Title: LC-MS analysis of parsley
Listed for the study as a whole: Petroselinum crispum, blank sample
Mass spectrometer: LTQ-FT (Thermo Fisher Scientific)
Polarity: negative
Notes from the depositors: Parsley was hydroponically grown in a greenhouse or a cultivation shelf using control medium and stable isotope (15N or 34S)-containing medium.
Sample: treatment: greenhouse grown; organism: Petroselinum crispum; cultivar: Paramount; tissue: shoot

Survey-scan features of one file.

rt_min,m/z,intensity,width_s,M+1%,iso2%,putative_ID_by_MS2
15.17,515.1250,6.1e4,52,-,-,
15.17,565.0477,2.1e4,136,-,-,
15.17,404.1041,1.4e4,52,-,-,
15.17,173.0094,1.2e4,70,-,-,
15.17,377.0857,1.1e4,87,-,-,
15.17,601.1320,1.0e4,87,-,-,
15.17,1123.3197,6.7e3,87,-,-,
15.42,669.0609,4.4e4,69,-,-,
15.42,801.0718,2.5e4,87,-,-,
15.42,1011.1769,2.2e4,52,-,-,
15.42,440.0783,9.3e3,87,-,-,
15.42,219.0512,5.6e3,122,-,-,
15.73,533.1361,2.8e5,87,21,6,
15.73,191.0198,2.6e5,69,7,-,
15.73,421.0023,2.4e5,69,-,-,
15.73,763.1157,1.9e5,69,28,-,
15.73,613.0273,7.3e4,53,-,-,
15.73,695.1871,5.5e4,69,-,-,
15.73,875.2488,4.2e4,69,36,-,
15.73,383.0463,4.1e4,69,-,-,
15.73,458.9577,2.6e4,69,-,-,
15.73,631.1110,2.0e4,69,-,-,
15.73,435.9575,1.9e4,72,-,-,
15.73,877.1943,1.8e4,69,-,-,
15.73,436.9654,1.7e4,72,-,-,
15.73,326.9422,1.6e4,69,-,-,
15.73,899.0415,1.4e4,69,-,-,
16.03,227.0774,9.7e3,1220,-,-,C7H15O8-
16.03,571.0924,9.3e3,105,-,-,
16.03,269.0878,5.4e3,775,-,-,
16.31,362.9970,3.0e4,142,-,-,
16.31,586.0449,5.8e3,90,-,-,
16.61,534.9725,7.7e3,55,-,-,
16.92,475.1299,2.2e5,127,17,4,
16.92,304.9917,3.1e4,92,-,-,
16.92,647.1055,3.0e4,92,22,-,
16.92,637.1808,2.8e4,109,26,-,
16.92,989.2118,8.7e3,74,-,-,
16.92,685.0649,7.9e3,92,-,-,
16.92,320.9550,7.2e3,74,-,-,
16.92,611.0571,7.1e3,74,-,-,
17.23,817.2423,1.3e4,111,-,-,
17.54,513.0849,6.8e3,146,-,-,
17.84,663.1926,5.3e3,129,-,-,
18.15,445.1197,1.9e4,92,-,-,
18.46,470.1508,7.5e4,148,-,-,
18.46,812.2643,1.5e4,148,43,-,
18.46,308.0984,1.2e4,111,-,-,
18.46,689.1157,7.8e3,185,-,-,
18.46,662.1812,5.6e3,241,-,-,
18.77,517.1403,1.0e5,111,19,-,
18.77,175.0249,3.8e4,111,7,-,C6H7O6-
18.77,859.2525,1.1e4,111,-,-,
18.77,351.0566,1.1e4,74,-,-,
18.77,615.1154,8.9e3,130,-,-,
18.77,347.0025,7.3e3,148,-,-,
18.77,389.0140,6.4e3,74,-,-,
18.77,309.0461,5.8e3,166,-,-,
18.77,367.0879,5.7e3,111,-,-,
18.77,405.0075,5.3e3,74,-,-,
19.08,471.1281,1.3e4,74,-,-,
19.08,679.1935,9.5e3,111,27,-,
19.70,387.1139,1.5e5,222,15,3,
19.70,341.1086,1.1e5,222,13,-,
19.70,683.2239,1.0e4,93,-,-,
20.01,533.1671,3.7e4,185,22,6,
20.01,729.2280,3.1e4,93,25,-,
20.01,431.1037,7.5e3,204,-,-,
20.01,471.0747,7.4e3,111,-,-,
20.32,643.1707,5.0e4,56,-,-,
20.32,549.1660,2.9e4,149,-,-,
20.32,503.1602,1.7e4,112,-,-,
20.32,487.1298,5.9e3,131,-,-,
20.63,297.1192,1.3e5,56,-,-,C11H21O9-
20.63,343.1246,1.0e5,56,-,-,C12H23O11-
20.63,325.1143,6.4e3,131,-,-,
20.63,281.0873,5.1e3,130,-,-,
20.94,191.0198,8.7e4,56,-,-,
20.94,203.0197,6.8e4,94,-,-,C7H7O7-
20.94,545.1349,1.8e4,112,-,-,
20.94,173.0092,9.1e3,75,-,-,
21.57,295.1033,5.7e4,94,11,-,C11H19O9-
22.20,283.1034,1.5e4,76,-,-,
22.82,470.1506,5.6e3,57,-,-,
23.45,253.0928,1.7e4,75,-,-,
23.45,383.1185,1.3e4,150,-,-,
23.45,427.1088,5.1e3,132,-,-,
23.77,611.1434,1.4e5,75,-,-,
24.71,221.0305,6.6e3,94,-,-,
24.71,388.0980,5.2e3,225,-,-,
25.02,661.1820,7.4e4,94,28,-,
25.02,481.1923,9.0e3,93,-,-,
25.02,429.1247,8.4e3,75,-,-,
25.02,147.0300,6.3e3,112,-,-,
25.33,341.1455,8.9e3,148,-,-,
25.33,283.1035,5.4e3,74,-,-,
25.64,685.1820,1.7e5,74,27,-,
25.64,389.1090,4.0e4,111,20,-,
25.64,242.0670,1.0e4,74,-,-,
25.64,505.1217,6.2e3,93,-,-,
25.64,406.0919,5.3e3,167,-,-,
25.95,536.1121,3.7e5,129,23,11,
25.95,647.2025,2.5e5,74,-,-,
25.95,645.1873,8.9e4,93,25,-,
25.95,387.0946,3.9e4,225,-,-,
25.95,297.1192,3.5e4,92,-,-,
25.95,479.1769,1.1e4,74,-,-,
25.95,574.0677,1.0e4,92,-,-,
26.26,662.1845,7.7e4,74,-,-,
26.26,339.1297,5.4e4,110,15,-,
26.26,385.1346,4.6e4,74,-,-,
26.26,479.0907,4.4e4,92,-,-,
26.26,375.1293,2.0e4,147,20,-,
26.26,265.0931,2.0e4,92,-,-,
26.26,491.1399,1.2e4,111,-,-,
26.26,455.1406,1.0e4,74,-,-,
26.56,393.1767,4.0e4,74,-,-,
26.56,439.1456,2.6e4,129,-,-,
26.56,464.0974,1.5e4,92,-,-,
26.56,307.1034,8.6e3,55,-,-,
26.87,457.1561,3.3e4,129,-,-,
26.87,329.0879,1.6e4,147,-,-,
26.87,665.2494,8.0e3,92,-,-,
26.87,545.2065,6.7e3,74,-,-,
27.18,295.1034,2.4e5,73,12,-,C11H19O9-
27.18,397.1351,4.7e4,92,-,-,C15H25O12-
27.18,659.2752,4.0e4,73,-,-,
27.18,325.1140,2.3e4,92,-,-,
27.18,559.2231,2.3e4,55,-,-,
27.18,451.1455,2.1e4,73,-,-,
27.18,379.1606,1.7e4,73,-,-,
27.18,405.1394,1.3e4,92,-,-,
27.48,511.2026,3.1e4,73,-,-,
27.48,429.1624,2.9e4,73,-,-,
27.48,383.1559,2.3e4,147,-,-,
27.48,391.1605,2.0e4,92,-,-,
27.48,368.0989,1.1e4,92,-,-,
27.48,341.0927,9.6e3,111,-,-,
27.48,427.1457,6.2e3,203,-,-,
27.79,409.1714,3.5e5,166,17,-,C17H29O11-
27.79,395.1557,1.0e5,92,16,-,C16H27O11-
28.09,443.1224,9.5e5,74,-,-,
28.09,441.1611,1.2e5,92,20,-,
28.09,327.1296,6.5e4,55,-,-,
28.09,237.0440,5.6e4,129,-,-,
28.09,279.1085,2.8e4,147,-,-,
28.09,585.1472,1.3e4,92,-,-,
28.09,557.2058,7.7e3,147,-,-,
28.09,242.0669,5.8e3,111,-,-,
28.40,311.1348,6.4e4,92,-,-,
28.40,461.1294,5.2e4,111,-,-,
28.40,425.1660,1.7e4,184,-,-,
28.72,447.1506,1.6e5,74,22,-,
28.72,407.1557,1.0e5,74,-,-,
28.72,421.1349,8.2e4,56,-,-,
28.72,535.1661,3.3e4,74,-,-,
28.72,331.0668,2.6e4,147,-,-,
28.72,435.1499,2.0e4,74,-,-,
28.72,381.1395,1.8e4,147,-,-,
28.72,513.1815,1.7e4,56,-,-,
28.72,499.2010,1.5e4,74,-,-,
28.72,535.0801,1.4e4,111,-,-,
28.72,293.0878,1.2e4,74,-,-,
28.72,311.0982,5.5e3,129,-,-,
29.02,539.1978,1.1e5,56,23,-,
29.02,323.1347,5.4e4,74,-,-,
29.02,413.1660,3.7e4,111,-,-,
29.02,471.1717,3.7e4,165,21,-,
29.02,611.2185,3.3e4,74,-,-,
29.02,507.1708,2.7e4,92,-,-,
29.02,625.1971,1.8e4,111,-,-,
29.02,369.1403,1.3e4,92,-,-,
29.02,364.1238,1.0e4,92,-,-,
29.32,423.0600,1.6e5,73,18,-,C15H19O12S-
29.32,381.1766,7.8e4,144,-,-,
29.32,347.0988,5.9e4,55,-,-,
29.32,301.0930,5.9e4,55,-,-,
29.32,443.1774,5.0e4,74,-,-,
29.32,463.1105,4.5e4,92,-,-,
29.32,397.1718,3.7e4,74,-,-,
29.32,419.1189,2.4e4,92,-,-,
29.32,393.1772,1.8e4,92,-,-,
29.32,515.1965,1.5e4,74,-,-,
29.63,409.1346,1.5e5,55,-,-,
29.63,455.1770,7.8e4,91,-,-,C18H31O13-
29.63,361.1503,5.8e4,129,-,-,
29.63,503.1404,2.2e4,91,-,-,
29.63,453.1634,1.9e4,145,-,-,
29.63,613.2317,1.2e4,91,-,-,
29.93,541.2134,1.2e5,126,25,11,
29.93,407.1559,1.2e5,55,20,-,
29.93,361.1139,1.0e5,144,-,-,
29.93,405.1401,5.9e4,73,-,-,
29.93,473.1871,3.7e4,37,-,-,
29.93,401.1087,1.7e4,126,-,-,
29.93,307.1039,8.1e3,108,-,-,
30.24,341.1450,1.2e5,71,15,-,
30.24,521.1863,6.2e4,142,-,-,
30.24,427.1825,2.6e4,71,-,-,
30.24,537.1829,2.6e4,90,-,-,
30.24,552.1725,7.3e3,55,-,-,
30.54,351.1297,1.4e5,89,14,-,C14H23O10-
30.54,309.1192,1.2e5,89,13,-,C12H21O9-
30.54,715.3025,5.2e4,71,-,-,
30.54,519.1718,3.6e4,106,-,-,
30.54,379.1613,3.0e4,89,-,-,
30.54,291.1088,1.9e4,89,-,-,
30.54,345.1192,1.8e4,108,-,-,
30.54,371.0992,8.5e3,182,-,-,
30.82,431.1194,1.3e6,53,21,-,C18H23O12-
30.82,409.1715,9.5e5,71,18,-,C17H29O11-
30.82,795.2916,4.0e5,71,39,-,
30.82,363.1661,1.9e5,88,19,-,C16H27O9-
30.82,673.2927,8.7e4,53,-,-,
30.82,495.2068,5.7e4,126,27,-,
30.82,511.2025,3.9e4,105,-,-,
30.82,549.1469,3.3e4,71,-,-,
30.82,809.3084,1.5e4,105,-,-,
30.82,311.0996,8.7e3,71,-,-,
30.82,581.2031,7.7e3,71,-,-,
31.12,727.1926,3.0e5,70,34,-,
31.12,279.1088,9.1e4,53,-,-,
31.12,337.1506,6.1e4,88,-,-,
31.12,501.2184,3.6e4,70,-,-,
31.12,449.1667,3.5e4,124,-,-,
31.12,593.1724,3.0e4,53,-,-,
31.12,405.1764,2.1e4,70,-,-,
31.12,161.0456,8.3e3,1081,-,-,
31.43,341.0915,8.2e4,53,-,-,
31.43,525.2179,7.7e4,70,-,-,
31.43,533.1510,7.4e4,52,-,-,
31.43,391.1241,2.7e4,87,-,-,
31.43,423.1885,9.8e3,213,-,-,
31.43,337.1143,7.0e3,124,-,-,
31.70,475.1452,1.0e6,87,-,-,C20H27O13-
31.70,329.0878,1.9e5,52,-,-,
31.70,457.1925,1.3e5,71,20,-,
31.70,411.1884,9.7e4,87,-,-,
31.70,535.1700,8.6e3,124,-,-,
31.99,411.1506,7.2e5,36,-,-,C16H27O12-
31.99,499.2027,1.9e4,105,-,-,
31.99,481.1337,1.9e4,69,-,-,
32.30,447.1140,1.3e6,53,-,-,
32.30,301.0566,3.6e5,52,-,-,C12H13O9-
32.30,461.1300,2.8e5,52,-,-,
32.30,395.1560,4.9e4,70,25,-,
32.30,467.1804,1.1e4,176,-,-,
32.57,363.1665,5.8e4,71,-,-,
32.57,373.1140,4.1e4,88,-,-,
32.57,477.1959,2.9e4,89,-,-,
32.57,505.1575,2.8e4,87,-,-,
32.57,293.1242,2.4e4,192,-,-,
32.57,403.1241,2.3e4,121,-,-,
32.57,513.2150,1.9e4,105,-,-,
32.57,483.1720,1.9e4,105,-,-,
32.57,607.1798,1.5e4,175,-,-,
32.57,306.0764,1.5e4,105,-,-,
32.57,269.0879,7.9e3,336,-,-,
32.87,365.1452,3.3e5,71,-,-,
32.87,393.1771,1.5e5,157,18,-,C17H29O10-
32.87,507.2067,1.2e5,140,-,-,
32.87,523.2030,1.0e5,210,27,-,C22H35O14-
32.87,377.1820,4.2e4,121,-,-,
32.87,337.1509,1.5e4,121,-,-,
33.18,391.1609,1.1e6,71,18,-,
33.18,359.0984,4.9e5,53,-,-,
33.18,405.1767,1.3e5,71,21,-,
33.18,451.1827,7.3e4,71,-,-,
33.18,343.1036,6.0e4,53,-,-,
33.18,345.1556,5.5e4,71,-,-,
33.18,323.1345,3.8e4,71,-,-,
33.18,569.2089,2.7e4,105,-,-,
33.18,335.1347,2.1e4,172,-,-,
33.18,611.2145,1.5e4,71,-,-,
33.18,553.2133,1.4e4,124,-,-,
33.48,501.1243,2.3e5,105,-,-,C21H25O14-
33.48,469.1931,9.3e4,71,-,-,
33.48,359.1347,2.0e4,104,-,-,
33.48,555.2327,6.8e3,86,-,-,
33.48,393.1411,5.3e3,175,-,-,
33.75,423.1507,1.1e6,53,-,-,C17H27O12-
33.75,525.2186,3.0e5,68,-,-,C22H37O14-
33.75,465.1620,6.7e4,104,-,-,
33.75,377.1458,5.5e4,104,14,-,
33.75,549.1813,2.8e4,86,-,-,
34.05,431.1557,1.4e6,52,-,-,C19H27O11-
34.05,784.1487,6.3e4,68,-,-,
34.05,487.1454,3.9e4,136,-,-,
34.05,647.2216,3.1e4,86,-,-,
34.05,551.1972,2.5e4,136,-,-,
34.05,421.1713,1.6e4,86,-,-,
34.05,435.1496,1.5e4,50,-,-,
34.05,601.2119,9.5e3,139,-,-,
34.31,345.1192,1.6e5,34,-,-,
34.31,375.1659,3.0e4,101,-,-,
34.31,607.1857,2.2e4,203,-,-,
34.31,581.2474,1.9e4,120,-,-,
34.31,513.2181,1.7e4,52,-,-,
34.31,522.1899,1.7e4,86,-,-,
34.61,449.1665,5.4e5,65,21,-,
34.61,405.1766,4.4e5,49,19,-,C18H29O10-
34.61,527.2342,3.9e5,83,25,-,
34.61,899.3394,2.4e5,101,-,-,
34.61,395.1932,4.6e4,101,-,-,
34.61,343.1035,3.0e4,114,-,-,
34.61,305.1245,5.9e3,175,-,-,
34.91,457.1353,2.0e5,49,-,-,
34.91,539.1981,1.3e5,135,-,-,
34.91,495.2064,3.5e4,136,-,-,
35.13,445.1350,5.9e6,68,-,-,C19H25O12-
35.13,881.3286,6.1e5,86,-,-,
35.13,793.3139,2.1e5,86,-,-,
35.13,367.1612,2.0e5,102,-,-,C15H27O10-
35.13,435.1872,6.3e4,63,-,-,
35.13,482.1968,3.2e4,81,-,-,
35.13,357.1189,1.9e4,150,-,-,
35.44,393.1768,3.3e5,63,-,-,C17H29O10-
35.75,299.0773,1.2e6,49,-,-,C13H15O8-
35.95,323.1347,6.1e5,67,-,-,
36.56,379.1610,1.5e6,50,-,-,C16H27O10-
36.56,425.1663,1.4e6,68,-,-,C17H29O12-
36.56,523.2035,1.8e5,86,-,-,
36.56,377.1453,4.4e4,181,-,-,
36.56,389.1461,1.2e4,146,-,-,
36.82,609.1463,1.3e6,86,-,-,C27H29O16-
36.82,505.1920,3.3e5,86,25,-,
36.82,457.1350,3.1e5,86,21,-,C20H25O12-
36.82,521.1878,2.8e5,97,-,-,
36.82,487.1455,1.1e5,97,-,-,
36.82,365.1809,3.7e4,84,-,-,
37.08,325.0930,4.0e6,68,-,-,
37.08,483.2084,5.8e5,84,20,-,C20H35O13-
37.08,833.3081,2.4e5,80,-,-,
37.08,811.3194,7.6e4,96,-,-,
37.38,639.1562,2.1e6,63,-,-,
37.38,641.1637,1.7e5,79,-,-,
37.38,787.3027,1.3e5,126,-,-,
37.65,433.1713,4.5e4,80,-,-,
37.87,507.2079,1.3e6,57,25,-,C22H35O13-
37.87,461.2028,7.3e5,57,-,-,C21H33O11-
37.87,387.1659,1.3e5,46,-,-,
37.87,405.1761,2.4e4,125,-,-,
37.87,609.2728,2.2e4,266,-,-,
38.16,401.1451,5.7e6,61,-,-,
38.16,447.1504,4.7e6,75,-,-,
38.16,565.2497,1.4e6,59,27,-,
38.16,519.2443,5.3e5,59,24,-,
38.16,757.2553,4.7e5,46,-,-,
38.16,480.4697,3.9e4,232,-,-,
38.16,613.9289,3.7e4,232,-,-,
38.16,552.5364,3.2e4,227,-,-,
38.16,834.2956,1.8e4,108,-,-,
38.34,695.1457,2.0e6,61,-,-,C30H31O19-
38.34,509.2233,5.7e5,96,-,-,
38.34,463.2188,2.7e5,44,-,-,
38.34,690.6550,2.3e4,146,-,-,
38.64,325.0930,1.6e6,51,-,-,C15H17O8-
38.64,563.2347,3.3e5,61,-,-,
38.64,485.2240,3.3e5,68,-,-,
38.64,439.2183,2.4e5,68,-,-,
38.64,517.1574,9.8e4,143,24,-,
38.64,297.0465,2.2e4,100,-,-,
38.64,161.0456,1.5e4,68,-,-,
38.89,681.1661,7.2e5,50,34,-,C30H33O18-
38.89,583.2030,5.9e5,68,26,-,
38.89,375.1654,9.8e4,68,20,-,
38.89,389.1834,5.6e4,78,-,-,
38.89,435.1883,4.5e4,94,-,-,
38.89,495.2087,4.0e4,140,-,-,
39.19,363.1662,2.1e5,65,-,-,
39.19,511.2381,1.1e5,50,-,-,
39.19,449.1084,7.9e4,65,-,-,
39.19,385.1149,4.7e4,157,-,-,
39.19,381.0583,1.0e4,136,-,-,
39.47,377.1818,5.9e5,100,-,-,
39.47,481.2651,8.8e4,146,-,-,
39.72,431.1922,1.4e6,67,22,-,
39.72,221.0491,4.9e5,49,-,-,
39.72,651.1559,3.8e5,128,-,-,C29H31O17-
39.72,381.1769,2.9e5,86,-,-,
39.72,699.2499,6.2e4,85,-,-,
40.00,523.2032,2.1e5,67,23,-,
40.00,487.1462,1.6e5,89,-,-,
40.00,459.1865,1.1e5,85,-,-,
40.31,503.1766,4.7e5,123,-,-,
40.31,505.1925,4.5e5,107,25,-,
40.31,433.2081,3.9e5,107,23,-,
40.31,967.4046,7.1e4,89,-,-,
40.31,649.2337,6.4e4,105,-,-,
40.61,497.2235,1.6e5,105,25,-,
40.61,569.2082,1.0e5,54,-,-,
40.61,593.2070,7.5e4,90,-,-,
40.91,509.2239,9.5e5,90,23,-,C22H37O13-
40.91,463.2186,5.6e5,72,23,-,C21H35O11-
40.91,583.2030,5.0e5,72,-,-,
40.91,365.1816,1.2e5,72,-,-,
40.91,341.1236,9.4e4,72,-,-,
40.91,607.1882,6.2e4,72,-,-,
40.91,679.2828,4.6e4,125,-,-,
40.91,681.2910,2.6e4,189,49,-,
